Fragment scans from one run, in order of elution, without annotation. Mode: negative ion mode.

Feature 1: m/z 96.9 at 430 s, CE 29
1. 96.7/100
2. 52.7/2

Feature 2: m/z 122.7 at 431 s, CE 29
1. 122.9/100
2. 107.9/3
3. 104.9/2
4. 104.2/6
5. 94.0/1
6. 93.1/2
7. 92.0/1
8. 77.7/4
9. 59.6/3
10. 58.9/1

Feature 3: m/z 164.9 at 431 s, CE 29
1. 164.8/15
2. 148.8/44
3. 146.9/26
4. 136.9/62
5. 136.0/18
6. 131.8/15
7. 120.9/31
8. 101.8/100
9. 74.8/16
10. 73.8/14

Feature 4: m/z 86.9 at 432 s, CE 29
1. 86.7/100
2. 85.8/15

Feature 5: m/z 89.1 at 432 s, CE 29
1. 88.7/100
2. 58.9/1

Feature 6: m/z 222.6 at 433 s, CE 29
1. 222.9/23
2. 209.7/18
3. 208.8/48
4. 205.0/6
5. 193.3/3
6. 178.7/100
7. 178.0/23
8. 177.0/8
9. 156.8/3
10. 150.8/3

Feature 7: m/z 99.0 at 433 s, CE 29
1. 98.7/100
2. 81.9/1
3. 54.6/4

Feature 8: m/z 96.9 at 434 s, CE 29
1. 96.7/100
2. 52.7/3

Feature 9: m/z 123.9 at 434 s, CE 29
1. 123.8/32
2. 104.9/14
3. 103.9/4
4. 92.0/3
5. 79.7/70
6. 79.0/18
7. 77.7/1
8. 61.8/100
9. 59.9/1

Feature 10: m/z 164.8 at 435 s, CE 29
1. 165.1/27
2. 148.9/48
3. 137.0/72
4. 135.9/25
5. 120.9/36
6. 102.8/19
7. 101.8/100
8. 100.8/20
9. 74.8/16
10. 73.8/25

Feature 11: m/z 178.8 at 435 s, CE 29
1. 179.0/2
2. 161.0/32
3. 149.9/2
4. 142.8/11
5. 134.8/100
6. 130.8/3
7. 118.8/11
8. 116.8/2
9. 106.8/2
10. 88.8/7

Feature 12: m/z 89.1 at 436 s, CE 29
1. 88.7/100
2. 88.0/11

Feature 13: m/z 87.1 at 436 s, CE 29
1. 86.9/100
2. 85.8/9

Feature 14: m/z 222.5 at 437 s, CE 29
1. 216.5/3
2. 210.0/3
3. 209.0/33
4. 205.0/11
5. 200.8/9
6. 195.8/3
7. 178.7/100
8. 176.2/3
9. 162.1/3
10. 139.0/3

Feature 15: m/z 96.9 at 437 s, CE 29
1. 96.7/100
2. 52.7/2

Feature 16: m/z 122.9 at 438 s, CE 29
1. 122.9/100
2. 104.8/10
3. 103.8/5
4. 92.9/4
5. 92.0/1
6. 79.8/3
7. 77.9/4
8. 59.7/3
9. 58.7/2

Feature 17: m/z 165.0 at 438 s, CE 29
1. 165.0/16
2. 148.8/55
3. 147.0/21
4. 136.9/92
5. 135.8/19
6. 121.0/30
7. 102.9/18
8. 101.8/100
9. 74.8/23
10. 73.8/17

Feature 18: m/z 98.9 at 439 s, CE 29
1. 98.7/100
2. 81.0/1
3. 54.7/4

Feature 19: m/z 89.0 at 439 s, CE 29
1. 88.7/100
2. 75.9/1
3. 70.9/1
4. 59.1/1

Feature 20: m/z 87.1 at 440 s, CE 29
1. 86.7/100
2. 85.7/7

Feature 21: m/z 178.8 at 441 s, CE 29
1. 179.0/3
2. 160.9/23
3. 150.8/3
4. 150.1/2
5. 142.9/13
6. 134.8/100
7. 134.2/15
8. 118.7/3
9. 88.8/6
10. 86.8/3

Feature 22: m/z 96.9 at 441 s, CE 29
1. 96.8/100
2. 52.7/3

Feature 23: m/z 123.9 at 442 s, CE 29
1. 123.8/31
2. 105.7/3
3. 104.8/10
4. 103.8/6
5. 91.8/3
6. 79.9/49
7. 79.2/35
8. 62.3/1
9. 61.7/100
10. 59.9/2

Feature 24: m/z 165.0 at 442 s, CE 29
1. 164.9/24
2. 148.8/54
3. 147.0/21
4. 136.7/100
5. 135.7/23
6. 120.8/21
7. 102.9/33
8. 101.9/88
9. 74.8/22
10. 73.6/32

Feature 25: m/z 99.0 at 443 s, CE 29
1. 98.9/100
2. 54.7/3

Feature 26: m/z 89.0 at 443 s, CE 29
1. 88.8/100
2. 59.0/1

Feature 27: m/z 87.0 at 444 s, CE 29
1. 86.7/100
2. 86.1/21

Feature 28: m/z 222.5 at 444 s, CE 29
1. 222.9/33
2. 212.6/6
3. 209.0/32
4. 201.0/8
5. 200.1/9
6. 194.8/7
7. 183.0/6
8. 178.9/100
9. 178.2/39
10. 128.1/7

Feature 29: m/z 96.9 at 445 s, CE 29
1. 96.7/100
2. 52.7/3

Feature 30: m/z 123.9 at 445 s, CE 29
1. 123.9/35
2. 106.0/3
3. 104.9/8
4. 103.9/4
5. 92.8/2
6. 91.9/4
7. 79.6/82
8. 77.7/1
9. 61.8/100
10. 59.8/4

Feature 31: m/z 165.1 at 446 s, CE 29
1. 149.0/53
2. 148.3/20
3. 147.0/28
4. 136.9/77
5. 135.7/32
6. 120.8/24
7. 102.8/23
8. 101.8/100
9. 74.9/26
10. 73.8/21

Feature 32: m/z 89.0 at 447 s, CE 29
1. 88.7/100
2. 70.9/1
3. 60.9/1

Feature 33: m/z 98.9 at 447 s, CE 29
1. 98.7/100
2. 54.7/4
3. 52.9/1

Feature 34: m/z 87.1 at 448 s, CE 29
1. 86.8/100
2. 85.9/8

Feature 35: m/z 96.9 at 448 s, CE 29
1. 96.7/100
2. 52.7/3

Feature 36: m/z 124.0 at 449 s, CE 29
1. 123.8/31
2. 108.2/1
3. 104.9/14
4. 103.8/3
5. 92.0/3
6. 91.3/1
7. 79.6/87
8. 78.2/2
9. 61.7/100
10. 59.7/4

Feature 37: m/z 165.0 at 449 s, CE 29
1. 164.9/32
2. 148.8/55
3. 147.0/22
4. 136.8/73
5. 135.8/26
6. 121.0/28
7. 102.8/17
8. 101.9/100
9. 74.7/16
10. 73.8/27

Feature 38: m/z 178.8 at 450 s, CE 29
1. 179.0/3
2. 160.9/23
3. 160.2/4
4. 158.8/3
5. 150.9/2
6. 148.9/4
7. 142.9/7
8. 134.7/100
9. 119.0/4
10. 88.8/6

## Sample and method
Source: Nicotiana tabacum
Material: leaf
Method: LC-MS negative ion mode, Thermo LTQ
Strain: White Burley
Study: M-CMV infected Nicotiana tabacum
